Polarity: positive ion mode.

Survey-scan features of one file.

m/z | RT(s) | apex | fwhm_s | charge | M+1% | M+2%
378.273 | 636 | 6.2e3 | 1 | - | - | -
367.196 | 636 | 6.1e3 | 1 | - | - | -
312.922 | 636 | 5.9e3 | 3 | - | - | -
372.870 | 636 | 5.9e3 | 3 | - | - | -
303.215 | 636 | 5.8e3 | 2 | - | - | -
435.314 | 636 | 5.8e3 | 2 | - | - | -
578.528 | 636 | 5.7e3 | 3 | - | - | -
462.826 | 636 | 4.5e3 | 2 | - | - | -
100.957 | 637 | 2.7e4 | 3 | - | - | -
242.916 | 637 | 1.7e4 | 2 | - | - | -
627.527 | 637 | 1.3e4 | 3 | - | - | -
605.546 | 637 | 1.2e4 | 3 | - | - | -
601.518 | 637 | 9.9e3 | 3 | - | - | -
471.722 | 637 | 8.6e3 | 2 | - | - | -
343.785 | 637 | 7.6e3 | 2 | - | - | -
421.226 | 637 | 7.4e3 | 1 | - | - | -
480.724 | 637 | 6.6e3 | 2 | - | - | -
484.731 | 637 | 6.6e3 | 2 | - | - | -
402.763 | 637 | 5.8e3 | 2 | - | - | -
370.754 | 637 | 5.7e3 | 2 | - | - | -
493.238 | 637 | 5.6e3 | 2 | - | - | -
443.740 | 637 | 5.4e3 | 2 | - | - | -
549.483 | 637 | 5.3e3 | 2 | - | - | -
102.954 | 637 | 4.1e3 | 3 | - | - | -
627.535 | 637 | 1.4e4 | 3 | - | - | -
167.987 | 637 | 1.3e4 | 3 | - | - | -
248.897 | 637 | 1.1e4 | 5 | - | - | -
303.883 | 637 | 1.1e4 | 7 | - | - | -
335.165 | 637 | 9.7e3 | 3 | - | - | -
327.201 | 637 | 8.0e3 | 3 | - | - | -
625.515 | 637 | 7.7e3 | 3 | - | - | -
173.930 | 637 | 7.2e3 | 11 | - | - | -
132.902 | 637 | 4.6e3 | 5 | - | - | -
124.957 | 637 | 2.1e4 | 4 | - | - | -
163.990 | 637 | 2.1e4 | 3 | - | - | -
299.887 | 637 | 1.2e4 | 4 | - | - | -
90.508 | 638 | 2.8e4 | 5 | - | - | -
369.350 | 638 | 2.7e4 | 4 | 1 | 32 | -
182.960 | 638 | 1.4e4 | 2 | - | - | -
126.971 | 638 | 1.3e4 | 3 | - | - | -
186.956 | 638 | 1.2e4 | 6 | - | - | -
204.889 | 638 | 6.1e3 | 4 | - | - | -
217.107 | 638 | 5.6e3 | 3 | - | - | -
154.004 | 638 | 5.6e3 | 14 | - | - | -
189.113 | 638 | 4.9e3 | 5 | - | - | -
174.954 | 638 | 2.5e4 | 3 | - | - | -
115.963 | 638 | 2.2e4 | 6 | - | - | -
247.167 | 638 | 2.0e4 | 5 | 1 | 18 | -
133.930 | 638 | 1.4e4 | 2 | - | - | -
163.098 | 638 | 1.1e4 | 8 | - | - | -
99.513 | 638 | 1.1e4 | 5 | - | - | -
117.958 | 638 | 7.6e3 | 5 | - | - | -
254.915 | 638 | 7.2e3 | 3 | - | - | -
266.935 | 638 | 6.8e3 | 3 | - | - | -
108.962 | 638 | 6.6e3 | 6 | - | - | -
213.889 | 638 | 4.8e3 | 3 | - | - | -
111.984 | 638 | 2.1e4 | 14 | - | - | -
125.082 | 638 | 1.6e4 | 6 | - | - | -
91.506 | 638 | 1.2e4 | 5 | - | - | -
197.916 | 638 | 1.2e4 | 3 | - | - | -
238.943 | 638 | 1.1e4 | 3 | - | - | -
165.112 | 638 | 1.0e4 | 5 | - | - | -
156.985 | 638 | 9.6e3 | 5 | - | - | -
101.951 | 638 | 6.5e3 | 7 | - | - | -
209.939 | 638 | 5.8e3 | 3 | - | - | -
245.914 | 638 | 5.7e3 | 5 | - | - | -
259.892 | 638 | 5.4e3 | 8 | - | - | -
296.860 | 638 | 5.1e3 | 3 | - | - | -
184.003 | 639 | 2.1e4 | 9 | - | - | -
118.065 | 639 | 1.6e4 | 11 | - | - | -
278.891 | 639 | 1.3e4 | 3 | - | - | -
68.994 | 639 | 1.3e4 | 18 | - | - | -
156.042 | 639 | 8.3e3 | 11 | - | - | -
231.904 | 639 | 8.1e3 | 3 | - | - | -
149.082 | 639 | 7.9e3 | 6 | - | - | -
201.975 | 639 | 5.9e3 | 3 | - | - | -
256.954 | 639 | 5.2e3 | 2 | - | - | -
100.510 | 639 | 4.4e3 | 5 | - | - | -
125.085 | 639 | 1.4e4 | 4 | - | - | -
272.933 | 639 | 1.0e4 | 3 | - | - | -
127.967 | 639 | 7.4e3 | 3 | - | - | -
262.915 | 639 | 5.9e3 | 5 | - | - | -
184.985 | 639 | 4.5e3 | 7 | - | - | -
282.907 | 639 | 4.1e3 | 9 | - | - | -
99.984 | 639 | 4.1e3 | 3 | - | - | -
149.956 | 640 | 9.3e3 | 8 | - | - | -
258.887 | 640 | 1.3e4 | 22 | - | - | -
136.462 | 640 | 4.7e3 | 11 | - | - | -
123.040 | 640 | 1.8e4 | 15 | - | - | -
73.532 | 641 | 5.5e3 | 10 | - | - | -
257.975 | 641 | 4.5e3 | 3 | - | - | -
392.815 | 641 | 1.4e4 | 8 | - | - | -
82.014 | 641 | 9.1e3 | 16 | - | - | -
237.907 | 641 | 7.5e3 | 5 | - | - | -
189.961 | 641 | 5.9e3 | 7 | - | - | -
325.871 | 641 | 5.0e3 | 11 | - | - | -
275.888 | 641 | 1.9e4 | 9 | - | - | -
176.971 | 641 | 9.5e3 | 17 | - | - | -
89.941 | 641 | 6.5e3 | 14 | - | - | -
244.949 | 641 | 6.0e3 | 11 | - | - | -
